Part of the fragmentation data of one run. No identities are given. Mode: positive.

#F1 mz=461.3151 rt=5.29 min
10–50 % at m/z 119.0824	123.1059	125.0207	134.1014	141.1556	171.0258	181.0086	216.1495	217.0317	234.1809	269.1483	273.1018	325.2633	331.2675	385.2970	399.3325	399.8170	423.3524	425.3467	440.3304	440.3562	441.3773	443.3791	445.3165	458.3519	459.1834	459.3531.
> 50 % at m/z 199.0252.

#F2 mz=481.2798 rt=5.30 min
≤ 10 % at m/z 89.0574	111.1122	170.0895	183.0988	185.0971	201.1617	221.1182	243.2174	253.2018	267.1684	271.1784	281.1345	341.2235	343.2938	403.3285	419.3562	426.3334	444.3645	445.3646.
10–50 % at m/z 133.0845	415.3636	425.3412	461.3610	462.3704	478.3384	479.3483.
> 50 % at m/z 443.3533	481.2789.

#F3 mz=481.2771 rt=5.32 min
≤ 10 % at m/z 77.0350	126.0845	137.0907	189.1234	192.1080	201.1125	201.1677	223.1280	250.0742	341.1386	397.2184	407.3054	416.9917	426.3432	443.5270	445.3512	462.3630	463.3627	479.3279	479.3516	479.4097.
10–50 % at m/z 285.1719	401.3414	444.3622	461.3656	479.2793.
> 50 % at m/z 443.3536	481.2805.

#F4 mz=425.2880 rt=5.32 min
≤ 10 % at m/z 119.0817	125.1278	133.0950	137.0944	180.9841	185.1252	189.0074	191.9063	195.0978	203.1266	205.1906	217.1966	265.2467	269.1851	285.2531	294.0709	311.2397	312.9542	323.2095	355.2581	365.3005	367.1796	368.2993	411.3702	423.3147	423.3788.
> 50 % at m/z 425.2899.

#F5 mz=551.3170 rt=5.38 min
≤ 10 % at m/z 192.9985	241.1768	307.1795	320.1160	325.1589	335.2203	337.1198	339.1077	344.1463	371.1212	384.3329	393.1801	396.3304	427.3312	446.1023	449.2342	451.2619	493.2370	494.2498	509.3564	524.8328	527.3398	548.3734	548.4394	549.3731	549.4139.
10–50 % at m/z 549.2979.
> 50 % at m/z 551.3190.

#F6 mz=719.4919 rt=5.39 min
≤ 10 % at m/z 140.0700	166.1262	186.1250	201.0961	223.2031	271.2683	284.2720	340.2173	348.0196	365.1273	392.1969	403.2571	408.1630	408.3125	438.2822	475.8301	499.3385	553.3257	661.0013	681.3831	681.5391	702.9513	716.1718	716.9164	717.4152	717.9073.
10–50 % at m/z 717.5042.
> 50 % at m/z 719.4927.

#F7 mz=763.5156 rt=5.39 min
≤ 10 % at m/z 189.0307	209.1374	213.1491	215.9615	240.0823	312.7816	337.1039	377.2351	384.2195	394.3107	421.0247	466.3004	505.3761	552.3322	577.3021	633.2274	645.0096	665.2542	690.2850	701.5034	742.6407	759.4861	760.4417	760.4850	761.4181	761.5887.
10–50 % at m/z 761.5275.
> 50 % at m/z 763.5120.

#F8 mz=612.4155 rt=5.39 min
≤ 10 % at m/z 131.0856	189.1002	217.0115	285.9496	315.1068	328.3000	372.1411	429.3700	430.3923	437.3530	528.8657	537.3162	547.2077	557.4189	591.3118	609.8361.
10–50 % at m/z 189.1697	248.2390	393.3521	394.3486	411.3654	444.8136	551.3191	552.3369	609.2397	609.3336	610.3279.
> 50 % at m/z 612.4120.

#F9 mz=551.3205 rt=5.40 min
≤ 10 % at m/z 85.0960	166.0914	219.0961	236.9953	265.1566	284.2683	297.3340	315.2969	323.1871	331.1924	341.9875	354.9475	401.2955	403.3687	444.2295	449.2436	451.2592	477.2527	495.2253	506.2011	511.9284	515.2831	517.8833	536.4834	548.3829	549.2975	549.3744.
> 50 % at m/z 551.3185.

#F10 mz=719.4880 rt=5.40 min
≤ 10 % at m/z 117.0889	164.1091	193.1973	233.0840	233.1673	258.1711	268.7099	280.1252	281.1330	286.0289	312.2499	323.1960	337.0993	407.2729	480.2476	483.2850	519.3894	539.5253	551.3115	553.3608	556.4320	641.4425	662.8220	716.4648	716.5364	717.9626.
10–50 % at m/z 717.4397.
> 50 % at m/z 719.4927.

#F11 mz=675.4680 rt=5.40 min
≤ 10 % at m/z 111.0845	157.1142	235.1614	290.1269	325.7940	338.1106	351.2762	353.2522	366.1370	367.1413	437.3666	482.3480	494.2660	507.2833	582.5327	616.3212	617.5577	620.9073	631.1957	632.9217	636.0146	639.4818	671.4141	673.3097	673.4894.
10–50 % at m/z 337.0986	365.1354.
> 50 % at m/z 675.4659.

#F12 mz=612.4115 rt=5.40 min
≤ 10 % at m/z 128.9486	149.0469	283.2620	291.2188	297.2599	299.2552	309.2176	315.1597	331.2156	345.2216	351.2654	411.3641	421.2174	447.2765	447.3136	453.3622	554.2782	558.2811	587.2689	597.4476	609.3140	609.3422	609.4279	609.4706	610.0334	610.4446	610.4800.
> 50 % at m/z 612.4095.

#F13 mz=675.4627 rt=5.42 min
≤ 10 % at m/z 81.0657	123.0824	157.0124	213.1062	232.1265	273.1271	287.1601	287.2828	310.2792	312.0811	342.2243	366.1390	435.3616	487.3610	508.3373	547.2576	560.3383	579.0854	591.1420	614.6829	672.3984	673.2862	673.3810	673.4429	673.4944.
10–50 % at m/z 337.1100	365.1341.
> 50 % at m/z 675.4648.

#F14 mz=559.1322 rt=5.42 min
≤ 10 % at m/z 81.0256	87.0403	201.1393	224.0606	225.0630	227.0441	237.1768	271.2813	281.1705	288.0056	297.2434	299.0683	302.0651	319.2202	320.3023	356.0644	361.0319	371.3095	372.0940	373.1021	400.2316	479.4033	520.4323	556.4205	557.3286	557.3782	557.4404.
> 50 % at m/z 559.1329.

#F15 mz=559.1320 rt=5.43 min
≤ 10 % at m/z 163.1080	167.1027	189.1257	190.9041	223.0625	227.0426	228.1663	233.1747	235.2036	258.1549	287.0084	299.0794	301.2059	303.2179	305.2792	321.2314	328.2127	347.1605	357.0730	358.0599	373.0938	374.3038	375.2148	477.4216	519.1563	550.3848	557.4580.
> 50 % at m/z 559.1306.

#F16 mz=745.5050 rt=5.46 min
≤ 10 % at m/z 117.0801	159.1226	195.1448	203.0313	203.1109	255.0667	338.0758	358.1107	365.1432	394.3681	412.1544	417.1203	429.2905	431.1795	505.3211	509.3449	525.3597	555.3693	565.4601	577.3227	605.2769	612.1463	629.0886	658.9077	721.1412	727.1186	743.5417.
> 50 % at m/z 745.5081.

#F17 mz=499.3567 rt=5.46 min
≤ 10 % at m/z 76.9273	155.0113	273.1467	295.2199	307.2295	325.1666	363.2795	395.3218	407.1324	415.1452	424.2707	426.9975	433.0919	455.3505	465.3430	474.3262	479.3306	481.4892	482.3669	496.3253	496.3526	496.4077	497.8161.
10–50 % at m/z 497.2773	497.3616.
> 50 % at m/z 499.3565.

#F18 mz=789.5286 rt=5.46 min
≤ 10 % at m/z 129.0862	183.2066	188.0995	191.1348	245.0480	268.2118	363.1699	389.3972	393.3459	443.3130	457.3365	464.2983	534.2616	564.4224	569.3265	633.6061	634.3899	646.3041	732.5157	785.4308	785.5031	785.5577	785.6992.
10–50 % at m/z 337.0983	786.5529	787.4968	787.5779.
> 50 % at m/z 789.5327.

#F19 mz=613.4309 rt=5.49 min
≤ 10 % at m/z 109.0978	185.8992	193.1265	221.1132	243.1208	262.1123	290.1931	312.2029	317.2301	328.2270	341.2804	353.3350	374.0434	392.2073	439.2932	456.9154	487.1518	489.1461	497.7956	590.2890	591.1387	598.3626	610.4072	611.2834	611.3300	611.8958.
10–50 % at m/z 611.4076.
> 50 % at m/z 613.4302.

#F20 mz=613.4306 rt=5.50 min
≤ 10 % at m/z 133.0970	150.1362	170.0996	185.1263	186.0646	219.1579	283.1663	327.2236	328.0789	339.0851	389.3383	409.3488	442.1122	452.3372	457.3262	497.1889	511.6842	526.2088	530.5999	573.8839	579.5059	581.2514	610.3340	610.3970	610.5756	611.4091	611.9042.
> 50 % at m/z 613.4296.

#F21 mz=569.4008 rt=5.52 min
≤ 10 % at m/z 102.0635	139.1053	167.0986	176.1500	189.1068	194.0942	196.1238	221.1336	229.0524	232.9984	241.1281	242.0320	252.1266	283.2808	299.2345	299.3054	301.2202	412.3693	449.2174	459.2629	461.2429	527.3372	553.4402	566.3832	566.5630	567.3287	567.3990.
> 50 % at m/z 569.4028.

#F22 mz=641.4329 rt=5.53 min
≤ 10 % at m/z 81.0272	127.0731	175.1288	197.1177	209.8793	217.1238	233.1796	272.1421	279.0051	279.1201	311.2849	321.2352	329.0951	337.1115	347.1668	377.2671	407.2890	427.3418	430.2832	475.8745	573.4272	611.9298	637.7689	638.9626	639.3636	639.7837.
10–50 % at m/z 215.1408.
> 50 % at m/z 641.4379.

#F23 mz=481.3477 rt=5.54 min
≤ 10 % at m/z 109.1005	135.0795	135.9692	163.0745	169.1227	171.0803	196.1776	239.0890	253.1258	259.1637	284.8045	340.9851	370.7939	397.1412	400.2007	408.8156	413.3379	413.9893	418.3805	420.7916	425.3355	442.4152	461.2986	464.3699	479.4026.
10–50 % at m/z 297.0826	478.3690.
> 50 % at m/z 481.3520.

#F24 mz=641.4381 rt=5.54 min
≤ 10 % at m/z 117.0873	118.0907	133.0816	188.1263	199.0819	219.1027	231.2133	249.1550	280.2440	283.0636	296.1316	302.2129	320.7520	337.1029	340.1678	455.3221	469.3685	476.1250	535.6785	540.2421	611.5231	638.5064	639.3397	639.3943	639.4537	639.5257	639.5731.
> 50 % at m/z 641.4319.

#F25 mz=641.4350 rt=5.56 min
≤ 10 % at m/z 99.0750	126.0756	137.0598	149.0573	175.1256	199.1460	205.1559	264.1693	273.2614	337.1096	377.3677	389.2705	391.2009	391.7803	401.2973	411.2741	420.7963	422.2181	547.3569	572.3436	577.2726	619.4131	623.4376	630.9382	639.3391	639.3840	639.4417.
> 50 % at m/z 641.4401.

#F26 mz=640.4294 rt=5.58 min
≤ 10 % at m/z 97.0595	137.0081	149.0370	177.1120	187.0886	193.1163	227.1181	244.1772	280.2630	311.2197	330.2154	337.1016	377.3203	425.3678	465.6844	469.3330	532.3278	615.8960	638.4971	638.7315.
10–50 % at m/z 108.0792	180.0471	264.1678	325.2065	621.3853	637.4852	638.3886.
> 50 % at m/z 640.4240.

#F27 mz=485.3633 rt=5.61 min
≤ 10 % at m/z 149.0520	183.1277	340.1619	344.2598	378.8905	427.2439	450.1906	465.0937	465.3679	480.2309	482.3595	483.0041.
10–50 % at m/z 173.0767	483.3496.
> 50 % at m/z 485.3660.

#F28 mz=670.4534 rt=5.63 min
≤ 10 % at m/z 108.0821	197.0916	206.1370	212.0163	270.0809	289.0833	350.2050	359.0360	381.7780	393.8055	394.8336	413.0521	497.3810	505.3470	507.9217	648.1247	653.5193	666.9438	667.2689	668.5773.
10–50 % at m/z 186.1259	200.0969	447.2873	667.7913	668.1204	668.4504.
> 50 % at m/z 667.4543	670.4600.

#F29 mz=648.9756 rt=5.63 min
≤ 10 % at m/z 99.0767	115.0728	137.1061	139.1132	175.1577	185.1116	186.1290	204.1487	207.1123	233.1714	291.1991	291.2263	300.2899	319.3029	339.1114	436.3248	465.2304	513.1663	563.0865	645.4338	645.6069	647.3765	647.4622.
10–50 % at m/z 108.0826	117.0861	175.1339	338.1154.
> 50 % at m/z 337.1061.

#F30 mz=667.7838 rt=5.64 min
10–50 % at m/z 385.1260	412.8810	438.2944	438.7892	469.2391	502.3398	560.6852	629.3720.
> 50 % at m/z 159.0160	179.0658	215.1422	233.1734	247.8280	273.1809	337.1042	371.1830	421.1955	447.2917	563.6945	589.3938	613.3765	643.5804	647.4817	664.4688	664.7552	665.4350	665.5042	665.5483.

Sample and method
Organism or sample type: Homo sapiens
Acquired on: maXis
Clinical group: healthy
Material: feces
Data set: DrugMetabolism
Repository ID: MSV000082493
